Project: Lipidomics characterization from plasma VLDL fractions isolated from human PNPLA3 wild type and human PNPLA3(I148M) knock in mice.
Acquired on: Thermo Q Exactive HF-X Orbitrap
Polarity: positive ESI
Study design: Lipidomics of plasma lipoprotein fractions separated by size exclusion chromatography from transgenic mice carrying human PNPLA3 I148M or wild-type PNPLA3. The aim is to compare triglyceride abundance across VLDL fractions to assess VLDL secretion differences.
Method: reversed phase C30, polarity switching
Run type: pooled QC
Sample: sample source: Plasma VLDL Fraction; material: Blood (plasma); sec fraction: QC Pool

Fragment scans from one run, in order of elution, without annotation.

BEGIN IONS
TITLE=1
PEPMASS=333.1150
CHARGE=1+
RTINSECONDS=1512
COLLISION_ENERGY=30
83.0607 69
99.0393 28
128.9535 69
333.1147 100
END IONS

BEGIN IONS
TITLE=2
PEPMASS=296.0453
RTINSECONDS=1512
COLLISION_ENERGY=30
82.0032 79
94.9957 82
110.1358 73
118.8706 81
161.9580 100
174.9956 86
223.7961 82
278.9442 93
285.2528 81
END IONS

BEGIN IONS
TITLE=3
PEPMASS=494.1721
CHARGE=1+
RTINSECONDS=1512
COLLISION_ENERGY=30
167.1754 28
190.9601 29
214.1411 100
214.1538 73
272.8532 32
316.7925 38
321.1507 32
486.4501 37
END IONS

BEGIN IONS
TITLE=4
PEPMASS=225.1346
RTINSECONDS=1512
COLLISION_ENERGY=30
64.0822 22
69.0453 38
83.8700 22
90.0245 24
142.8614 23
154.0973 48
201.8981 100
225.1340 30
END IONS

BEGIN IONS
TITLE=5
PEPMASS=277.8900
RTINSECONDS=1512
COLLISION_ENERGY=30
211.0485 100
211.0609 53
211.0674 28
213.8477 18
END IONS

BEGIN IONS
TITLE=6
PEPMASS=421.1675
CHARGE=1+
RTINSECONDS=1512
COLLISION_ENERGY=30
111.9781 28
128.9530 35
161.9243 31
421.1668 100
END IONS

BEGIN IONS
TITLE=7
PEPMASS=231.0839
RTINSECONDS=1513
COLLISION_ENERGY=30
53.9540 25
69.0453 32
108.0481 26
161.9340 29
171.0627 36
204.1245 28
219.8300 31
231.0832 100
END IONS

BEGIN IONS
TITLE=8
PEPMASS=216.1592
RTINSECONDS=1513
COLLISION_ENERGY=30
61.9081 11
77.0269 12
114.0104 13
151.0877 14
157.0258 15
161.9104 11
174.9418 14
189.1532 12
193.0219 29
199.0963 12
212.0097 22
212.0215 100
216.1581 14
END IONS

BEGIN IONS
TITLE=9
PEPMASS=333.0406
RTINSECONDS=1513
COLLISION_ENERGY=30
66.9872 15
69.9140 15
83.0607 94
111.8519 16
128.9531 27
130.0967 17
140.9557 15
147.8682 15
213.1689 100
213.1824 28
243.8037 15
275.1713 15
301.1665 17
END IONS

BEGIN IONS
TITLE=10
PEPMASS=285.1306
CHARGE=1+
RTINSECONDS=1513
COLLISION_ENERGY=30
97.0763 10
164.9203 17
189.1021 9
202.9725 8
210.2332 18
210.2436 100
243.0836 8
END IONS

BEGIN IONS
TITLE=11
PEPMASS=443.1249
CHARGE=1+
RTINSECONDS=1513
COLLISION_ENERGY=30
69.9109 31
70.0325 26
92.0562 28
97.0763 100
151.1690 31
202.1751 32
204.1908 30
386.3046 40
END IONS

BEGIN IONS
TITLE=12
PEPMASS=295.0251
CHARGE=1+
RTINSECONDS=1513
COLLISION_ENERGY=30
51.9610 90
200.2479 100
247.9371 83
257.9691 89
259.1908 88
END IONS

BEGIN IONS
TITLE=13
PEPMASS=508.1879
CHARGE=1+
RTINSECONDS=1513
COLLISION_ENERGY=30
102.9212 79
123.9963 88
268.9659 98
294.9057 87
383.7897 100
439.7855 100
498.3169 90
499.3333 86
END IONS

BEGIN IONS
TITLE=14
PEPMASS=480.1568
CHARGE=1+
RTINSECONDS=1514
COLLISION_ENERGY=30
64.8962 74
73.9290 73
145.8686 100
178.8046 78
223.0639 74
241.7327 87
289.2888 82
428.1881 83
441.2459 90
END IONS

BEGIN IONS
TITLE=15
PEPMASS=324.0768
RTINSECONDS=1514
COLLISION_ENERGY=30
61.9504 16
67.0079 15
73.0865 14
74.0969 100
87.8733 15
126.0198 17
144.1896 19
191.2022 15
233.9072 14
241.8114 22
315.2484 16
END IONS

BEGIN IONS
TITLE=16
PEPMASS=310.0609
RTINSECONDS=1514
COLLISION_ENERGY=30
50.9615 39
60.0814 100
100.9978 36
216.8287 36
280.7596 35
END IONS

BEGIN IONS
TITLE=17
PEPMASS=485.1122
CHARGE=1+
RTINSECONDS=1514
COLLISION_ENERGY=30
75.0292 45
161.9447 45
203.2071 31
211.7581 100
380.7528 48
485.1108 40
END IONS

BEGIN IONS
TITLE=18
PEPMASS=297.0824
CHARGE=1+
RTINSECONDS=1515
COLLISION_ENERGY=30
61.6830 12
67.5134 15
85.8523 13
101.3309 14
211.9935 100
222.5186 15
229.6714 13
END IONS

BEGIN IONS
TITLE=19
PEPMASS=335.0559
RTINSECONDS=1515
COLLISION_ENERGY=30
51.0257 13
53.9203 16
53.9219 13
53.9627 13
66.9521 15
85.0764 100
97.9847 16
98.1294 15
161.9581 18
164.0307 16
220.2685 13
253.1252 15
END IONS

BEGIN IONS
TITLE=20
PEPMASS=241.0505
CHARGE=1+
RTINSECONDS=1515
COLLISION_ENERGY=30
69.0036 45
80.9222 44
152.8135 38
176.9401 38
177.0080 100
178.1273 37
204.8455 40
241.0500 73
END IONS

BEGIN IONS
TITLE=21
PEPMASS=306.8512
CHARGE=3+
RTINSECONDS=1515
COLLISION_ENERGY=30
66.8738 17
72.5899 16
95.2794 15
111.3631 17
141.1021 17
164.9202 71
179.1642 15
193.4713 15
197.0702 14
213.4812 100
302.5642 17
435.9604 16
597.6379 17
857.5468 23
END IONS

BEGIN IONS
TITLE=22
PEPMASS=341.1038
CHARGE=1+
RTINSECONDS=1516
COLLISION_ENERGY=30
63.0744 14
93.0845 13
128.9533 15
159.9219 14
168.0257 14
188.1856 14
204.9124 16
212.0200 26
212.0320 100
243.7955 12
292.2085 12
299.0608 19
315.0835 12
328.6729 14
END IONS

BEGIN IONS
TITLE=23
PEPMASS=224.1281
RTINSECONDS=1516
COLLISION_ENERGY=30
74.0605 31
120.8614 33
122.8848 30
224.1276 100
END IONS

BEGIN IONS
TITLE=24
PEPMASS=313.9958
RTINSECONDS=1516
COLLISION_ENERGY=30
53.8669 13
58.6850 14
59.7770 13
65.1179 15
69.4616 15
129.3249 15
143.9191 15
178.0430 16
185.4200 16
214.2843 100
302.5576 35
END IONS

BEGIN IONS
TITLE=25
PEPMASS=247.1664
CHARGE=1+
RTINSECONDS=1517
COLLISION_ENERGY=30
57.0555 6
84.0162 7
106.8671 7
123.8511 6
124.0868 100
129.0115 7
161.9288 11
204.9379 7
211.9725 65
218.1725 7
END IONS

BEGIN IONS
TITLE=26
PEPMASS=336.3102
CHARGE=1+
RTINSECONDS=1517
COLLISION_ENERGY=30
128.9712 15
151.0961 17
212.0982 100
247.8346 20
END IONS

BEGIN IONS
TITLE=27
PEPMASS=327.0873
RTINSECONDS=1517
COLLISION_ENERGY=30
55.9880 25
89.0600 69
102.1115 32
146.8657 28
213.8888 69
213.9014 100
214.0285 29
241.9160 27
END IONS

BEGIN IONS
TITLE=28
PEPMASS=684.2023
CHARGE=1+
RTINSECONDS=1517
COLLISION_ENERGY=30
90.9531 9
91.0579 12
153.8799 8
154.8148 8
167.0549 12
182.8757 10
210.9544 14
210.9664 100
239.0951 8
355.0696 10
359.0256 17
403.7715 11
510.5977 9
END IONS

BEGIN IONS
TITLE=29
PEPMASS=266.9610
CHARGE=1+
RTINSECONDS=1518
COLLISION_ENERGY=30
73.9140 53
92.0387 52
136.9922 51
139.1501 56
161.9969 100
185.9034 97
196.1969 50
232.9119 58
END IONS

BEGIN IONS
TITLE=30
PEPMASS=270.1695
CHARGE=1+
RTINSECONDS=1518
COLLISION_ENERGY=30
56.9586 16
72.0734 18
122.0912 17
167.0884 16
170.1348 14
175.8870 15
189.8572 18
213.1447 100
END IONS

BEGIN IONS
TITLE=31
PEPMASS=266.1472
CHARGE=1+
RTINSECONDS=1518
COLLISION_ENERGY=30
56.5560 11
58.0999 15
101.2814 14
132.9074 12
212.5280 100
221.1253 17
END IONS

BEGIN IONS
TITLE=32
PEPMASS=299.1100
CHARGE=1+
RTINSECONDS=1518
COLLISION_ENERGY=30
64.0822 100
65.9374 85
73.8889 85
173.8887 87
190.1354 77
299.1078 94
END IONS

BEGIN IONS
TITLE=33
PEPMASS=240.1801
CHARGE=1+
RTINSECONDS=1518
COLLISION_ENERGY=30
63.8906 77
87.0411 100
89.0600 97
143.1251 63
157.8966 84
195.1227 63
222.2029 64
END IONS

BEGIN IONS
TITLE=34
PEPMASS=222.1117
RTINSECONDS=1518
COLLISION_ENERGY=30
115.8771 29
146.0624 34
150.0875 32
165.0344 34
175.9605 33
178.1223 70
222.1120 100
END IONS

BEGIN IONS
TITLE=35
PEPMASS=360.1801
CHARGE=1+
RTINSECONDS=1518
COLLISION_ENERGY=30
86.0866 90
186.0013 100
238.1860 91
297.8498 91
321.7330 85
END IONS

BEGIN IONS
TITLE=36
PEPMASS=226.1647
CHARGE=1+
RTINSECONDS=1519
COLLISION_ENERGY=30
52.6807 23
54.3420 20
89.0599 49
125.2398 22
195.1224 23
214.0551 100
220.4352 22
END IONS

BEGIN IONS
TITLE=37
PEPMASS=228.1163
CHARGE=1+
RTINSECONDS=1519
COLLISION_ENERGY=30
55.0551 18
77.9385 17
146.0379 100
149.0605 23
160.8842 16
213.9445 64
213.9577 29
END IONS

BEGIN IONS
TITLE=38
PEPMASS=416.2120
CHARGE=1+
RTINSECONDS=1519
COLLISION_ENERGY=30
73.0353 70
103.0394 100
287.1184 78
329.1771 76
361.1966 86
364.7517 87
END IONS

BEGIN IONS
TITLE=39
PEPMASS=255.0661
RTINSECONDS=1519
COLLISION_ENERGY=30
74.9809 24
121.9662 93
123.0947 25
123.9643 33
125.0384 25
128.8646 49
186.2127 28
187.9013 77
213.1355 100
213.1485 91
231.8912 36
245.2074 32
255.0653 82
END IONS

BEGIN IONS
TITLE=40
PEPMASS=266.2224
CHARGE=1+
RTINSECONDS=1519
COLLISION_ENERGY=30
51.9398 29
55.9119 27
64.0818 27
84.0670 26
137.0559 26
170.9555 31
221.1252 77
266.2224 100
END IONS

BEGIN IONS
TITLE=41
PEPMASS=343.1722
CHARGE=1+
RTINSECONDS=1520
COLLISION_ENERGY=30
53.0844 79
142.1810 71
172.0897 91
198.1422 82
238.8107 100
END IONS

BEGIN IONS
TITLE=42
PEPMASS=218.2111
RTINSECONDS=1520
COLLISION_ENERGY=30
50.9985 21
83.9868 21
96.8790 23
166.1806 21
218.2109 100
END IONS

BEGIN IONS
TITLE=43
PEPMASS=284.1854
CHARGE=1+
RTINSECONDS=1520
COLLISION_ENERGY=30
53.6924 49
61.6287 54
61.6813 57
71.5318 57
91.8563 47
93.3779 44
98.1684 51
98.3272 51
106.6841 47
131.7177 45
214.8680 97
214.8797 100
214.8857 52
224.4533 57
END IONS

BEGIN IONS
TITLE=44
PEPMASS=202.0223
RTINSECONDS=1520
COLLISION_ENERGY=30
53.8946 11
86.0968 100
94.1001 10
157.1695 14
167.1061 14
179.0061 70
END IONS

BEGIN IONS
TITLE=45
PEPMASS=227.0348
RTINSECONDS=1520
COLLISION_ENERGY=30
203.8961 100
214.2742 31
214.2867 69
227.0346 76
END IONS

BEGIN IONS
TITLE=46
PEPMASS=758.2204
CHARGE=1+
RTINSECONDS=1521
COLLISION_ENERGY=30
95.0920 66
161.9514 63
179.1744 67
243.8555 66
299.0608 100
322.0343 72
500.0695 66
END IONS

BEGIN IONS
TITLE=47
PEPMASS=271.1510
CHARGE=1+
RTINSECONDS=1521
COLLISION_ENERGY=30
77.9466 13
151.0961 13
177.1223 19
249.9248 13
251.0529 15
271.1512 100
END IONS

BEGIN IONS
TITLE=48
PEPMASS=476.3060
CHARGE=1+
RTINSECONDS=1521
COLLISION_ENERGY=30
89.0601 92
89.8747 85
111.1027 79
139.1124 87
150.1829 80
282.7958 86
293.2704 89
317.0995 100
322.9659 81
340.2748 78
END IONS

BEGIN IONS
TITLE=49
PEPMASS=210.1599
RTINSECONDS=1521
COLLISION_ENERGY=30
168.0764 100
192.1014 12
210.1594 31
END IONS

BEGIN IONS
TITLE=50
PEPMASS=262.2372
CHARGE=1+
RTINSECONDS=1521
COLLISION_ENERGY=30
79.9379 63
84.9599 40
120.1034 43
161.2003 40
257.8830 40
262.2370 100
END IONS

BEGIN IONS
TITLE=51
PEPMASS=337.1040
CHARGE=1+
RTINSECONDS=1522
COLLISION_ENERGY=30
58.9581 43
126.0023 48
196.9735 43
277.9271 40
293.8922 44
321.1009 50
337.1022 100
END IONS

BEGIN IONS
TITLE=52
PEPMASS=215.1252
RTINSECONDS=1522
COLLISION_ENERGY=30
88.9884 12
112.9048 12
215.1254 100
END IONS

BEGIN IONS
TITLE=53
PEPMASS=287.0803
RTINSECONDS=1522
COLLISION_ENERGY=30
51.0514 31
63.9927 36
84.9191 36
114.9606 32
130.9408 37
177.0670 100
END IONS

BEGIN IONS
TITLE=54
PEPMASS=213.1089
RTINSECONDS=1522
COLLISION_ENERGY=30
83.9722 9
104.9340 9
162.9928 15
210.7986 12
211.1392 100
213.1118 15
END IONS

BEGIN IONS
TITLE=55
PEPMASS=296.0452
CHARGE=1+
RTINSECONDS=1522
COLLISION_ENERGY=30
53.0608 75
54.0593 73
77.0093 82
219.0333 81
245.2899 91
250.9879 100
260.1207 83
END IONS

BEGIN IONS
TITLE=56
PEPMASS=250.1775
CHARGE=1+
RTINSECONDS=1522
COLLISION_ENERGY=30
59.0419 12
59.0436 15
198.1816 16
212.7520 100
213.0118 13
250.1773 25
END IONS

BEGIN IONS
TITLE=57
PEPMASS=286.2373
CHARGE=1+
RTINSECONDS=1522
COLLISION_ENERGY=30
52.9208 20
60.0005 22
106.8593 19
161.1276 21
168.1891 23
197.0984 18
214.1464 100
END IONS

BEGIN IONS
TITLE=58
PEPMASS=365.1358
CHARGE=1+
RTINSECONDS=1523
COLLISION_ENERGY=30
77.0006 86
85.0732 100
220.2286 85
255.1235 79
326.6519 81
END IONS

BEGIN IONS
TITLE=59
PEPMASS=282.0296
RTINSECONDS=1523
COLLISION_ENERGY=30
61.9455 67
128.9531 71
179.1870 84
194.7780 63
207.2409 69
250.9876 100
257.0644 57
END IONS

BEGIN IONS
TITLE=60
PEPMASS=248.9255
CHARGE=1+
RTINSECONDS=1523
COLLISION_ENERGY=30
88.9915 10
101.9755 10
166.1700 9
202.8941 31
211.0714 100
225.9098 22
END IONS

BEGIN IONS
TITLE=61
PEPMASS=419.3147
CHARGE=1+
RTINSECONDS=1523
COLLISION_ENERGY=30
78.0975 52
155.8290 50
160.0690 58
211.0942 59
214.2737 100
247.9199 57
251.2330 61
255.9286 59
327.0652 70
END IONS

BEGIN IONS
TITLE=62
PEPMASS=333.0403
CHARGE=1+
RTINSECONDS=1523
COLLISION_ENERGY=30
83.0607 84
127.8807 18
128.9533 15
213.1592 19
213.1702 100
237.7629 16
246.1181 14
271.2155 15
287.0412 16
290.0094 17
END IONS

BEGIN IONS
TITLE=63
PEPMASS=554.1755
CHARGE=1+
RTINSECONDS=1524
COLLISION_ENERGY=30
58.9400 96
107.0041 81
183.9940 93
267.3203 98
303.9732 98
336.8359 100
353.1544 99
END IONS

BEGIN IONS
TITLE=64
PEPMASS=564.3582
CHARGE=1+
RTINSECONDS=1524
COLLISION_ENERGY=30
80.0533 75
131.1653 84
161.9954 100
473.5245 99
496.2262 89
END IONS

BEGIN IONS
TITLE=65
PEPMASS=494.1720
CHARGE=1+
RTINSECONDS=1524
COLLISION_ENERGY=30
69.9778 94
83.0440 88
104.0218 87
168.0888 83
289.0591 85
296.2096 84
306.3687 90
421.0429 86
459.7867 100
END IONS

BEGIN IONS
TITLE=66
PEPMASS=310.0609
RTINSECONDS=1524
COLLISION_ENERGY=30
60.0813 100
72.0823 31
162.0122 32
207.2110 32
215.1311 37
END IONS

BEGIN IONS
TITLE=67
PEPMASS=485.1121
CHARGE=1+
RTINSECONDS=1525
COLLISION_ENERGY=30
61.9949 21
66.0049 18
113.9384 17
164.0304 19
212.1399 100
212.1522 42
256.7884 21
END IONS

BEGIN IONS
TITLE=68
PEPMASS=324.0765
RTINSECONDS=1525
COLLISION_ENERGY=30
74.0969 100
84.1155 23
108.9024 20
132.9624 20
213.2446 36
213.2572 100
237.1130 21
242.8909 21
260.8967 19
303.0742 26
END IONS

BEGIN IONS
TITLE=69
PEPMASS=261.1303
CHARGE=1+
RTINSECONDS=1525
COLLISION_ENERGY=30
84.1191 16
155.9891 18
216.1408 21
261.1298 100
END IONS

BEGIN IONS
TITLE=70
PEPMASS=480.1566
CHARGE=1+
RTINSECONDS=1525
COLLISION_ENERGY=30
52.9127 85
58.9462 90
93.0013 88
118.9311 100
126.8787 91
404.4418 87
424.7659 96
440.6605 90
END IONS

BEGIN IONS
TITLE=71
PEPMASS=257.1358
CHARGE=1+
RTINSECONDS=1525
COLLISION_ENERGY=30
110.9773 71
122.0404 96
131.0317 79
257.1364 100
END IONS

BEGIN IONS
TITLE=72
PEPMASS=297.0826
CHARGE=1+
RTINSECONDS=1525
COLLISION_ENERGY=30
99.6616 30
214.2784 100
214.2909 49
END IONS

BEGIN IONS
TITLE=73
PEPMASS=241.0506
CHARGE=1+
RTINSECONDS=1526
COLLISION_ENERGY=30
64.0158 37
87.0236 35
130.1511 36
137.9265 33
154.8396 39
162.0361 48
177.0078 100
218.9095 36
241.0506 97
END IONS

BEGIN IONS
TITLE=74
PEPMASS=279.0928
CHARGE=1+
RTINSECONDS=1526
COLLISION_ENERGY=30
50.9614 37
110.1439 39
190.8316 42
271.7119 50
279.0921 100
END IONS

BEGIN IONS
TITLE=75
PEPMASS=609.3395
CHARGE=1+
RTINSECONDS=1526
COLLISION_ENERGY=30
104.0361 7
137.1065 7
148.1837 7
210.0720 100
210.0848 25
288.2347 8
609.3381 25
END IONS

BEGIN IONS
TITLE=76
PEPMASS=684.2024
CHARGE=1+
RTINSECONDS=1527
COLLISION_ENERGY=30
128.8972 23
159.9560 19
162.0345 20
197.9258 22
213.8981 100
355.0683 22
358.7352 21
359.0273 40
680.6906 25
END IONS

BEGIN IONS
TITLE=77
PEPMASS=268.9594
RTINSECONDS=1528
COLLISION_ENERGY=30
56.0041 24
161.1111 22
187.9015 47
213.1248 100
213.1371 39
END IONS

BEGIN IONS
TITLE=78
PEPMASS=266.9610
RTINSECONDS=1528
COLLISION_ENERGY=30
83.0618 56
85.0454 64
85.0961 66
161.9970 100
185.9024 69
211.0930 57
END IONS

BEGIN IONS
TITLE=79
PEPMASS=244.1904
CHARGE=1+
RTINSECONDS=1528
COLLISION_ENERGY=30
52.9234 22
55.0844 21
55.9584 20
67.0227 22
68.9218 22
74.0830 22
129.0470 22
184.0717 23
187.0666 23
213.7970 100
225.1247 25
232.2002 28
END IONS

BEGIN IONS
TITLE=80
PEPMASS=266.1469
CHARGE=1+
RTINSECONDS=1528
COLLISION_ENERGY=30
94.0669 60
104.8717 54
105.0893 60
116.9779 58
124.0662 58
164.8011 53
182.1931 64
221.1261 100
246.8547 57
END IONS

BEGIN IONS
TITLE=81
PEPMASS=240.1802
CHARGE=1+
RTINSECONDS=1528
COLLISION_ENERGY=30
70.9594 59
89.0600 100
128.8243 68
183.0728 56
191.7807 69
END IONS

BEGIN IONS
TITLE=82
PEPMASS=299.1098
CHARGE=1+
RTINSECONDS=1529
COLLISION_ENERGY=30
77.9000 12
98.0908 11
118.0918 14
162.0361 12
203.9684 10
211.9723 100
288.1879 15
END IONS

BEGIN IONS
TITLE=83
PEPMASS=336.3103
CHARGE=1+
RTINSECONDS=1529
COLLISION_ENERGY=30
52.7717 18
53.3009 19
81.1871 21
96.3101 24
106.8196 18
110.4227 20
116.6660 19
164.6974 21
175.3287 18
214.2834 100
219.8552 21
256.5781 23
282.4798 18
302.5558 25
END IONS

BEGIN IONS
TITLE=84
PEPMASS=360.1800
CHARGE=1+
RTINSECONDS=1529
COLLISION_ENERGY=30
50.1311 38
69.2105 27
90.4422 28
108.2262 29
122.2109 27
129.4642 28
152.6709 30
158.8070 29
214.2245 100
214.2371 49
240.4088 33
288.4086 39
302.5511 36
302.5864 30
END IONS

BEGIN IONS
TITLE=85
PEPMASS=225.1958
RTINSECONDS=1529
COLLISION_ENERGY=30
57.9411 37
116.0976 38
125.0709 35
142.8613 47
152.9396 36
201.8982 100
207.1503 39
213.9420 56
213.9538 95
225.1954 56
END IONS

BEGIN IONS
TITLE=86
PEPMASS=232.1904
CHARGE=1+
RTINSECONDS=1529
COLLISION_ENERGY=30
92.0469 12
99.8996 10
116.0710 12
156.9344 12
211.8418 100
217.2394 13
232.1902 39
END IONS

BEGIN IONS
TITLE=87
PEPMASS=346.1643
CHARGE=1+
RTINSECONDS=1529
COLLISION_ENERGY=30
93.0673 26
179.0748 30
196.1199 24
200.9187 26
211.1141 31
212.9753 77
212.9882 100
294.2436 24
END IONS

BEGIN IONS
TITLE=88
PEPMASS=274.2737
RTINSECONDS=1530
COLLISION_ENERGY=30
107.0271 35
151.1997 30
170.8264 36
213.9962 91
214.0081 69
274.2737 100
END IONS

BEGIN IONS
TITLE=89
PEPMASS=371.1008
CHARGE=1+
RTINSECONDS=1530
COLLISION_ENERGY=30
73.0472 41
81.0751 14
91.0576 36
108.0528 16
162.0410 17
213.7663 100
213.7769 27
285.0086 34
END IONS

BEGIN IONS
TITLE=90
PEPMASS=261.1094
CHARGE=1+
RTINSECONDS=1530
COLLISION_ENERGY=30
63.0327 5
95.1038 4
108.9605 5
110.9721 4
125.0928 4
239.9683 5
261.1094 100
END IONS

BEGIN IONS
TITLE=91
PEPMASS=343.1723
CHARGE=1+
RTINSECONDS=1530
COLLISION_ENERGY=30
55.6216 17
57.5118 18
76.8064 19
79.5298 16
95.8193 21
163.3419 25
214.2826 100
302.5580 35
302.9062 16
307.7437 18
END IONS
